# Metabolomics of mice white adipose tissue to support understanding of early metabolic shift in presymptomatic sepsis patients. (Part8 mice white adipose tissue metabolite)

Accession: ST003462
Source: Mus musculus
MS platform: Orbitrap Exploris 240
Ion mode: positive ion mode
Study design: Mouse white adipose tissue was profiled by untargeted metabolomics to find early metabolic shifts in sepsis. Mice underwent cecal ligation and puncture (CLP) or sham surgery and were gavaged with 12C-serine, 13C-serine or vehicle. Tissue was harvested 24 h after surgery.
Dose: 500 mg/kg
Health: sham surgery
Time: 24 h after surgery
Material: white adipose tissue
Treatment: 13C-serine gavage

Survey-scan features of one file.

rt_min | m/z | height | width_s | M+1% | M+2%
6.13 | 502.290 | 1.0e6 | 3 | 58 | -
6.13 | 322.176 | 7.3e5 | 3 | - | -
6.13 | 568.338 | 7.0e5 | 3 | 68 | -
6.13 | 225.121 | 5.7e5 | 5 | - | -
6.13 | 426.756 | 5.2e5 | 3 | - | -
6.13 | 373.218 | 4.9e5 | 3 | - | -
6.13 | 426.505 | 4.5e5 | 3 | - | -
6.13 | 519.639 | 4.1e5 | 3 | - | -
6.13 | 458.309 | 3.5e5 | 3 | - | -
6.13 | 619.373 | 3.3e5 | 3 | 74 | -
6.13 | 584.586 | 3.0e5 | 3 | 94 | -
6.13 | 222.149 | 2.9e5 | 3 | - | -
6.13 | 416.250 | 2.7e5 | 7 | - | -
6.13 | 113.096 | 2.7e5 | 5 | - | -
6.13 | 471.311 | 2.5e5 | 3 | - | -
6.13 | 435.245 | 2.1e5 | 3 | - | -
6.13 | 158.118 | 2.1e5 | 5 | - | -
6.13 | 725.404 | 1.8e5 | 4 | - | -
6.13 | 326.168 | 1.6e5 | 3 | - | -
6.13 | 396.177 | 1.6e5 | 5 | - | -
6.14 | 401.251 | 1.0e6 | 3 | - | -
6.14 | 379.250 | 7.5e5 | 3 | - | -
6.14 | 419.244 | 6.9e5 | 3 | - | -
6.14 | 203.139 | 6.7e5 | 3 | - | -
6.14 | 532.820 | 5.6e5 | 3 | - | -
6.14 | 570.305 | 5.4e5 | 3 | 125 | -
6.14 | 712.855 | 4.6e5 | 3 | - | -
6.14 | 466.266 | 3.6e5 | 3 | - | -
6.14 | 310.140 | 3.4e5 | 3 | - | -
6.14 | 348.176 | 2.5e5 | 6 | - | -
6.14 | 396.213 | 2.1e5 | 3 | - | -
6.15 | 474.293 | 1.2e6 | 3 | - | -
6.15 | 262.119 | 8.9e5 | 3 | - | -
6.15 | 585.293 | 8.1e5 | 3 | 113 | -
6.15 | 491.806 | 8.1e5 | 3 | 47 | -
6.15 | 398.709 | 7.0e5 | 3 | - | -
6.15 | 640.839 | 6.8e5 | 3 | 65 | -
6.15 | 343.203 | 6.6e5 | 3 | - | -
6.15 | 685.400 | 6.5e5 | 3 | - | -
6.15 | 539.265 | 6.3e5 | 3 | - | -
6.15 | 314.181 | 5.4e5 | 3 | - | -
6.15 | 297.154 | 5.4e5 | 3 | - | -
6.15 | 614.387 | 5.3e5 | 3 | - | -
6.15 | 620.851 | 4.3e5 | 3 | 79 | -
6.15 | 637.352 | 4.1e5 | 4 | - | -
6.15 | 520.314 | 3.8e5 | 3 | - | -
6.15 | 739.140 | 3.7e5 | 3 | - | -
6.15 | 159.092 | 3.4e5 | 3 | - | -
6.15 | 245.091 | 3.0e5 | 3 | - | -
6.15 | 563.797 | 2.9e5 | 3 | 113 | -
6.15 | 366.202 | 2.3e5 | 3 | - | -
6.15 | 733.361 | 2.1e5 | 3 | - | -
6.15 | 449.014 | 1.5e5 | 3 | - | -
6.16 | 388.234 | 1.5e6 | 3 | 13 | -
6.16 | 387.296 | 1.0e6 | 3 | - | -
6.16 | 227.079 | 9.8e5 | 3 | - | -
6.16 | 253.152 | 9.7e5 | 6 | - | -
6.16 | 545.818 | 6.7e5 | 3 | 70 | -
6.16 | 352.187 | 6.3e5 | 3 | - | -
6.16 | 302.207 | 6.1e5 | 3 | - | -
6.16 | 515.748 | 3.6e5 | 3 | - | -
6.16 | 568.289 | 3.5e5 | 3 | - | -
6.16 | 415.303 | 3.1e5 | 3 | - | -
6.16 | 199.058 | 3.0e5 | 6 | - | -
6.16 | 305.022 | 3.0e5 | 3 | - | -
6.16 | 72.081 | 2.6e5 | 3 | - | -
6.16 | 461.334 | 2.1e5 | 4 | - | -
6.16 | 445.636 | 1.6e5 | 5 | 101 | -
6.16 | 324.189 | 1.6e5 | 4 | - | -
6.16 | 400.200 | 1.6e5 | 3 | - | -
6.17 | 721.410 | 1.3e6 | 3 | 88 | -
6.17 | 550.335 | 9.9e5 | 3 | - | -
6.17 | 546.609 | 9.6e5 | 3 | 81 | -
6.17 | 530.813 | 8.2e5 | 3 | 87 | -
6.17 | 554.797 | 6.9e5 | 3 | - | -
6.17 | 819.411 | 4.8e5 | 3 | 95 | -
6.17 | 370.200 | 4.3e5 | 3 | - | -
6.17 | 563.623 | 4.1e5 | 3 | 91 | -
6.17 | 528.279 | 3.2e5 | 3 | - | -
6.17 | 130.086 | 2.4e5 | 4 | - | -
6.17 | 761.413 | 1.9e5 | 3 | - | -
6.17 | 185.165 | 1.6e5 | 5 | - | -
6.18 | 708.077 | 1.3e6 | 3 | 114 | -
6.18 | 247.165 | 1.2e6 | 3 | - | -
6.18 | 156.180 | 7.4e5 | 3 | - | -
6.18 | 531.560 | 6.9e5 | 3 | - | -
6.18 | 727.010 | 4.4e5 | 3 | - | -
6.18 | 827.741 | 3.7e5 | 3 | - | -
6.18 | 701.379 | 2.9e5 | 3 | - | -
6.18 | 575.285 | 2.9e5 | 3 | - | -
6.18 | 642.024 | 2.4e5 | 3 | - | -
6.18 | 545.277 | 2.4e5 | 4 | - | -
6.18 | 844.931 | 2.1e5 | 3 | 95 | -
6.18 | 625.830 | 1.8e5 | 3 | - | -
6.19 | 274.176 | 1.5e6 | 3 | - | -
6.19 | 346.180 | 1.5e6 | 3 | - | -
6.19 | 259.105 | 1.5e6 | 3 | - | -
6.19 | 192.069 | 1.1e6 | 3 | - | -
6.19 | 117.055 | 1.0e6 | 4 | - | -
6.19 | 144.065 | 8.5e5 | 3 | - | -
